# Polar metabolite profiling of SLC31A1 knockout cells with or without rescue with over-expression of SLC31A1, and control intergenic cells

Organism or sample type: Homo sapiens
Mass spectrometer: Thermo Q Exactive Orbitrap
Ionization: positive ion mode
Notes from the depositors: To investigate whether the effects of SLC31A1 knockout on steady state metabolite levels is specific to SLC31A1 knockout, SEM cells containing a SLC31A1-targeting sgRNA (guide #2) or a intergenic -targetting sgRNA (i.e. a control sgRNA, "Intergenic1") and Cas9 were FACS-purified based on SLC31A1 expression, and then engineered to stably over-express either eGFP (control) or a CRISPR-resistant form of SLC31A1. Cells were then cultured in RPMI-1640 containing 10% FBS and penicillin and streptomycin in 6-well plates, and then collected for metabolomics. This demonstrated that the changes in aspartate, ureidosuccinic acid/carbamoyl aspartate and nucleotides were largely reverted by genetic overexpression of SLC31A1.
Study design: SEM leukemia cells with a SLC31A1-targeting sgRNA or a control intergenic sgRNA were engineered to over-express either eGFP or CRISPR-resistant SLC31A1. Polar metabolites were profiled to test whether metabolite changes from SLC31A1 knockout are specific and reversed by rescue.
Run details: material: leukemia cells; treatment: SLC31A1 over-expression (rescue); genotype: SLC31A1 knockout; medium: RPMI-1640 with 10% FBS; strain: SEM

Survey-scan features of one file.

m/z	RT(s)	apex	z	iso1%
532.833	1073	3.6e5	-	-
778.830	1073	3.5e5	-	-
959.757	1073	3.5e5	-	-
104.008	1073	3.4e5	-	-
186.956	1073	3.0e5	-	-
466.842	1073	2.9e5	-	-
868.731	1073	2.9e5	-	-
803.287	1073	2.9e5	-	-
274.789	1073	2.8e5	-	-
70.753	1073	2.5e5	-	-
948.765	1073	2.4e5	-	-
484.844	1073	2.0e5	-	-
128.957	1075	2.9e6	-	-
276.914	1075	2.5e6	-	-
906.776	1075	1.8e6	1	15
870.703	1075	1.6e6	1	16
822.743	1075	1.2e6	-	-
711.757	1075	1.1e6	-	-
625.787	1075	1.0e6	-	-
656.802	1075	9.9e5	-	-
593.806	1075	8.7e5	-	-
837.729	1075	8.4e5	-	-
274.922	1075	8.2e5	-	-
234.930	1075	8.1e5	-	-
678.771	1075	7.6e5	-	-
128.964	1075	7.5e5	-	-
140.959	1075	7.5e5	-	-
791.794	1075	7.4e5	-	-
835.758	1075	6.4e5	-	-
166.975	1075	6.2e5	-	-
504.850	1075	6.0e5	-	-
531.832	1075	5.4e5	-	-
73.196	1075	4.5e5	-	-
921.713	1075	4.5e5	-	-
408.869	1075	4.1e5	-	-
210.943	1075	4.0e5	-	-
519.838	1075	3.9e5	-	-
342.897	1075	3.8e5	-	-
106.989	1075	3.7e5	-	-
689.775	1075	3.4e5	-	-
73.195	1075	3.4e5	-	-
77.640	1075	2.5e5	-	-
356.899	1075	2.4e5	-	-
296.051	1075	2.3e5	-	-
89.417	1075	1.8e5	-	-
236.922	1077	2.1e6	-	-
342.886	1077	1.6e6	-	-
128.914	1077	1.2e6	-	-
802.785	1077	1.1e6	-	-
541.820	1077	1.1e6	-	-
274.926	1077	1.0e6	-	-
976.668	1077	1.0e6	-	-
793.766	1077	7.9e5	-	-
274.935	1077	7.4e5	-	-
762.766	1077	7.3e5	-	-
403.886	1077	6.6e5	-	-
302.905	1077	6.6e5	-	-
102.974	1077	6.4e5	-	-
421.870	1077	6.4e5	-	-
699.797	1077	5.8e5	-	-
731.753	1077	4.7e5	-	-
638.797	1077	4.4e5	-	-
274.890	1077	4.4e5	-	-
888.709	1077	4.3e5	-	-
209.942	1077	4.1e5	-	-
140.068	1077	3.7e5	-	-
168.954	1077	3.6e5	-	-
647.782	1077	3.5e5	-	-
463.873	1077	3.2e5	-	-
550.837	1077	3.0e5	-	-
828.744	1077	2.7e5	-	-
413.266	1077	2.7e5	-	-
823.797	1077	2.6e5	-	-
930.729	1077	2.5e5	-	-
234.822	1077	2.5e5	-	-
696.820	1077	2.4e5	-	-
84.969	1077	2.4e5	-	-
89.416	1077	2.3e5	-	-
632.847	1078	2.5e6	1	11
738.812	1078	2.2e6	-	-
105.042	1078	1.2e6	-	-
800.812	1078	1.2e6	-	-
884.794	1078	9.1e5	-	-
142.967	1078	6.9e5	-	-
665.820	1078	5.7e5	-	-
170.950	1078	5.5e5	-	-
358.918	1078	5.1e5	-	-
780.804	1078	5.0e5	-	-
917.767	1078	4.3e5	-	-
359.896	1078	4.1e5	-	-
510.851	1078	3.8e5	-	-
859.712	1078	3.4e5	-	-
678.814	1078	2.9e5	-	-
572.852	1078	2.7e5	-	-
91.736	1078	1.9e5	-	-
548.865	1080	2.5e6	-	-
526.883	1080	2.2e6	-	-
716.830	1080	1.9e6	-	-
128.960	1080	1.5e6	-	-
234.906	1080	9.2e5	-	-
718.803	1080	8.1e5	-	-
749.803	1080	7.8e5	-	-
615.814	1080	6.1e5	-	-
864.784	1080	5.7e5	-	-
694.848	1080	5.6e5	-	-
769.813	1080	5.4e5	-	-
610.865	1080	5.4e5	-	-
811.803	1080	4.6e5	-	-
561.828	1080	4.5e5	-	-
316.907	1080	4.5e5	-	-
168.938	1080	4.0e5	-	-
581.838	1080	3.9e5	-	-
209.972	1080	3.8e5	-	-
727.821	1080	2.9e5	-	-
332.869	1080	2.8e5	-	-
235.014	1080	2.3e5	-	-
275.033	1080	2.2e5	-	-
380.900	1081	2.6e6	-	-
212.936	1081	2.1e6	-	-
603.820	1081	4.8e5	-	-
236.933	1081	3.2e5	-	-
84.081	1081	2.8e5	-	-
519.823	1081	2.4e5	-	-
292.908	1083	1.9e5	-	-
84.911	1084	5.9e5	-	-
128.963	1084	5.8e5	-	-
180.964	1084	5.4e5	-	-
286.928	1084	3.3e5	-	-
106.971	1084	3.2e5	-	-
78.956	1086	1.3e6	-	-
86.909	1086	3.0e5	-	-
780.713	1088	5.9e5	-	-
714.768	1088	4.2e5	-	-
842.713	1088	2.8e5	-	-
838.768	1088	2.1e5	-	-
502.813	1089	2.8e6	1	8
568.785	1089	2.6e6	-	-
436.841	1089	1.8e6	-	-
608.777	1089	1.5e6	-	-
94.930	1089	1.4e6	-	-
674.749	1089	1.1e6	-	-
546.803	1089	8.5e5	-	-
652.767	1089	7.8e5	-	-
608.803	1089	5.8e5	-	-
630.785	1089	5.7e5	-	-
714.741	1089	5.1e5	-	-
736.749	1089	4.3e5	-	-
692.786	1089	4.3e5	-	-
374.867	1089	4.0e5	-	-
670.803	1089	3.6e5	-	-
820.731	1089	3.4e5	-	-
370.869	1089	3.4e5	-	-
758.732	1089	3.2e5	-	-
228.006	1089	3.1e5	-	-
144.920	1089	3.0e5	-	-
330.877	1091	2.7e6	-	-
418.856	1091	1.7e6	-	-
268.902	1091	1.3e6	-	-
440.838	1091	1.3e6	-	-
524.821	1091	8.1e5	-	-
502.838	1091	6.3e5	-	-
480.857	1091	6.1e5	-	-
690.723	1091	5.2e5	-	-
586.821	1091	5.2e5	-	-
624.751	1091	4.8e5	-	-
668.741	1091	4.5e5	-	-
564.839	1091	2.7e5	-	-
796.688	1091	2.7e5	-	-
730.742	1091	2.4e5	-	-
708.759	1091	2.2e5	-	-
752.723	1091	2.1e5	-	-
332.875	1091	1.8e5	-	-
334.874	1092	2.4e6	-	-
518.787	1092	1.5e6	-	-
584.759	1092	1.2e6	-	-
452.815	1092	6.5e5	-	-
144.921	1092	6.5e5	-	-
312.892	1092	6.2e5	-	-
228.910	1092	4.4e5	-	-
562.777	1092	4.4e5	-	-
540.795	1092	4.0e5	-	-
542.857	1092	3.9e5	-	-
396.874	1092	3.3e5	-	-
226.910	1092	3.1e5	-	-
706.697	1092	3.0e5	-	-
646.759	1092	2.8e5	-	-
662.733	1092	2.7e5	-	-
624.777	1092	2.5e5	-	-
648.822	1092	2.5e5	-	-
602.794	1092	2.2e5	-	-
580.813	1092	2.0e5	-	-
520.785	1092	1.9e5	-	-
478.794	1094	2.0e6	-	-
350.848	1094	1.3e6	-	-
346.851	1094	1.1e6	-	-
434.830	1094	1.0e6	-	-
186.918	1094	7.2e5	-	-
456.812	1094	7.1e5	-	-
600.732	1094	6.9e5	-	-
496.831	1094	4.5e5	-	-
